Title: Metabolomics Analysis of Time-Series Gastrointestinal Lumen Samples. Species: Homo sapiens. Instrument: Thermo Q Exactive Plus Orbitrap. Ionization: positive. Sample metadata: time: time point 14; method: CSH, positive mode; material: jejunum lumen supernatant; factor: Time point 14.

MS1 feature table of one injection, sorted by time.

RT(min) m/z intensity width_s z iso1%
9.61 214.1163 2.1e5 4 - -
9.61 227.2073 1.4e5 7 - -
9.62 923.7697 1.9e5 4 1 70
9.62 214.0633 1.6e5 6 - -
9.63 401.3753 1.2e5 3 - -
9.65 180.1027 1.5e5 5 - -
9.65 561.5601 1.4e5 3 - -
9.65 198.1966 1.4e5 4 - -
9.67 167.1549 1.7e5 29 - -
9.67 196.1809 1.6e5 5 - -
9.68 318.2417 5.0e5 146 - -
9.68 430.2451 3.3e5 101 - -
9.68 321.2609 1.3e5 5 - -
9.68 187.0624 4.3e5 279 - -
9.68 158.0199 1.4e5 3 - -
9.70 366.3746 1.6e5 7 - -
9.70 341.3176 1.5e5 4 - -
9.71 214.1458 7.5e5 4 1 13
9.74 239.1497 1.3e5 10 - -
9.74 214.1495 7.5e5 5 1 13
9.74 125.1078 5.5e5 10 - -
9.75 159.0272 1.7e5 8 - -
9.76 398.8990 1.4e5 5 - -
9.77 745.6502 1.2e5 3 - -
9.77 214.0747 5.9e5 80 - -
9.77 214.0640 1.9e5 8 - -
9.78 196.1818 1.5e5 3 - -
9.80 214.0610 1.4e5 4 - -
9.80 252.0467 2.1e5 13 - -
9.80 304.2623 1.6e5 7 - -
9.80 626.3509 1.4e5 4 - -
9.81 196.1806 1.7e5 15 - -
9.83 320.2573 5.9e5 172 - -
9.83 415.2741 3.7e5 138 - -
9.83 284.9114 1.7e5 17 - -
9.83 692.8373 1.6e5 7 - -
9.84 227.2074 1.4e5 10 - -
9.84 140.0687 1.3e5 5 - -
9.84 743.6334 1.2e5 5 - -
9.84 142.1596 1.2e5 2 - -
9.85 336.2521 3.5e5 64 - -
9.85 804.5498 3.3e5 30 - -
9.85 350.2555 1.6e5 6 - -
9.85 734.8258 1.2e5 2 - -
9.87 227.9562 1.5e5 5 - -
9.87 342.8701 1.2e5 5 - -
9.88 875.7139 1.9e5 3 1 52
9.89 139.1235 8.2e5 32 - -
9.90 917.7031 2.6e5 5 1 64
9.91 896.7745 5.0e5 5 1 59
9.91 128.9540 1.2e5 9 - -
9.91 924.8030 1.2e5 4 - -
9.92 214.0361 5.9e5 3 - -
9.92 598.8504 2.9e5 125 - -
9.92 196.1596 1.7e5 5 - -
9.92 346.8820 1.3e5 3 - -
9.94 214.1199 1.3e5 5 - -
9.94 214.0645 1.3e5 10 - -
9.96 173.0792 2.2e5 47 - -
9.97 334.2367 1.7e5 10 - -
9.97 378.2995 1.2e5 5 - -
9.98 195.1866 1.9e5 6 - -
9.99 159.0272 1.3e5 10 - -
9.99 142.1596 1.3e5 4 - -
9.99 626.3510 1.3e5 8 - -
9.99 214.1096 3.7e5 8 - -
9.99 214.0679 2.0e5 8 - -
10.00 214.9577 2.1e5 9 - -
10.00 214.1165 1.7e5 4 - -
10.01 214.1472 7.7e5 25 - -
10.01 213.2284 2.3e5 5 - -
10.02 214.1509 4.3e5 4 - -
10.02 150.0273 2.5e5 19 - -
10.02 125.1078 5.9e5 16 - -
10.02 713.6229 2.0e5 7 1 46
10.02 666.8382 1.3e5 2 - -
10.04 142.0043 4.4e5 31 - -
10.05 214.0317 7.5e5 6 - -
10.05 687.6069 1.4e5 5 - -
10.05 160.0316 1.3e5 4 - -
10.05 214.1442 4.6e5 8 - -
10.06 196.1599 1.8e5 11 - -
10.06 158.0199 1.4e5 4 - -
10.09 214.1129 1.9e5 7 - -
10.09 159.0272 1.3e5 8 - -
10.09 291.2442 1.3e5 12 - -
10.10 744.8535 1.5e5 2 - -
10.10 670.5636 1.4e5 1 - -
10.11 214.1171 1.8e5 9 - -
10.12 669.5612 2.1e5 5 - -
10.13 125.1078 6.1e5 10 - -
10.13 490.8713 1.8e5 6 - -
10.14 214.0714 3.4e5 12 - -
10.14 236.1686 1.5e5 24 - -
10.15 142.0043 3.5e5 3 - -
10.15 211.1944 2.1e5 61 - -
10.15 237.0768 2.0e5 11 - -
10.15 478.8454 1.6e5 5 - -
10.15 302.1417 1.3e5 3 - -
10.18 214.1500 6.9e5 2 - -
10.18 142.0043 4.0e5 2 - -
10.18 252.0467 2.2e5 8 - -
10.18 546.8332 1.2e5 10 - -
10.18 197.1682 1.3e5 62 - -
10.20 196.1808 1.4e5 4 - -
10.21 198.1967 1.4e5 6 - -
10.21 893.7033 2.2e5 6 1 66
10.22 872.7742 4.9e5 6 1 55
10.22 214.1232 1.4e5 4 - -
10.22 159.0272 1.4e5 5 - -
10.22 398.8991 1.2e5 7 - -
10.24 214.0303 6.0e5 13 - -
10.25 214.1096 3.1e5 12 - -
10.28 926.8213 8.0e5 4 1 59
10.28 968.8686 6.1e5 4 1 67
10.28 281.2681 1.8e5 3 - -
10.28 925.8005 1.7e5 4 - -
10.28 215.1058 1.3e5 7 - -
10.28 942.8515 1.2e5 7 - -
10.28 131.1634 8.7e5 2 - -
10.28 982.8842 3.6e5 5 1 78
10.28 180.1601 1.3e5 4 - -
10.28 954.8528 1.3e5 4 1 40
10.29 196.1598 1.7e5 6 - -
10.31 214.0338 7.9e5 15 1 12
10.33 236.1687 1.7e5 2 - -
10.34 297.2631 1.8e5 13 - -
10.35 214.1447 6.1e5 5 - -
10.35 213.2293 1.9e5 4 - -
10.36 214.1096 2.6e5 2 - -
10.37 142.0043 3.9e5 11 - -
10.37 198.1968 1.4e5 4 - -
10.37 602.8617 1.4e5 5 - -
10.38 410.8577 1.8e5 8 - -
10.39 214.1489 7.5e5 6 - -
10.39 321.2605 1.4e5 4 - -
10.40 214.0369 4.3e5 3 - -
10.41 214.1456 6.9e5 3 - -
10.41 214.1061 5.7e5 79 - -
10.41 142.0043 4.4e5 6 - -
10.41 258.1507 2.0e5 18 - -
10.42 886.7881 1.2e5 5 - -
10.43 196.1805 1.7e5 4 - -
10.43 891.7447 1.6e5 5 1 66
10.43 178.1235 1.2e5 2 - -
10.43 214.1163 1.9e5 3 - -
10.44 352.2472 1.4e5 8 - -
10.45 530.8625 2.6e5 83 - -
10.45 214.0621 1.4e5 10 - -
10.47 214.0310 6.6e5 3 - -
10.47 431.9189 1.3e5 3 - -
10.48 158.0199 1.4e5 4 - -
10.49 214.1508 6.1e5 2 - -
10.49 711.6079 3.9e5 6 1 46
10.49 196.1598 1.5e5 6 - -
10.49 210.0592 1.5e5 5 - -
10.49 727.5810 1.2e5 4 1 49
10.50 186.2224 2.1e5 38 - -
10.50 159.0272 1.9e5 29 - -
10.50 213.2281 1.7e5 6 - -
10.50 196.1807 1.6e5 4 - -
10.50 422.3278 1.3e5 5 - -
10.50 760.8257 1.2e5 6 - -
10.50 697.5917 2.0e5 3 - -
10.50 929.7608 1.8e5 3 1 72
10.53 744.8545 1.8e5 5 - -
10.53 399.3959 1.4e5 5 - -
10.53 546.8333 1.2e5 8 - -
10.53 214.1460 7.7e5 7 - -
10.53 608.8791 6.0e5 122 - -
10.53 687.5503 4.1e5 4 1 42
10.53 702.8657 1.5e5 4 - -
10.56 214.0365 4.9e5 3 - -
10.56 676.8667 2.8e5 86 - -
10.56 666.6203 1.6e5 3 - -
10.56 181.1705 1.3e5 3 - -
10.56 369.3523 2.0e5 5 - -
10.57 853.7290 3.5e5 6 1 48
10.58 142.0043 4.2e5 14 - -
10.58 215.1058 1.3e5 14 - -
10.60 944.8683 7.5e5 6 1 57
10.60 895.7193 4.6e5 5 1 55
10.60 959.8872 3.6e5 5 - -
10.60 777.6402 2.8e5 5 1 53
10.60 848.7734 2.8e5 6 1 57
10.60 138.1282 1.7e5 11 - -
10.60 449.3392 3.4e5 50 - -
10.60 773.6880 1.7e5 3 - -
10.60 534.4535 1.4e5 8 - -
10.61 214.1130 1.7e5 4 - -
10.61 302.1415 1.4e5 3 - -
10.62 214.1499 6.5e5 3 - -
10.63 214.0334 8.1e5 12 - -
10.63 927.8164 5.5e5 4 - -
10.63 958.8836 4.8e5 5 - -
10.63 956.8688 4.5e5 4 1 72
10.63 225.1970 3.1e5 12 - -
10.63 772.6844 2.8e5 5 - -
10.63 941.8324 1.8e5 2 1 83
10.63 800.7154 1.6e5 4 1 72
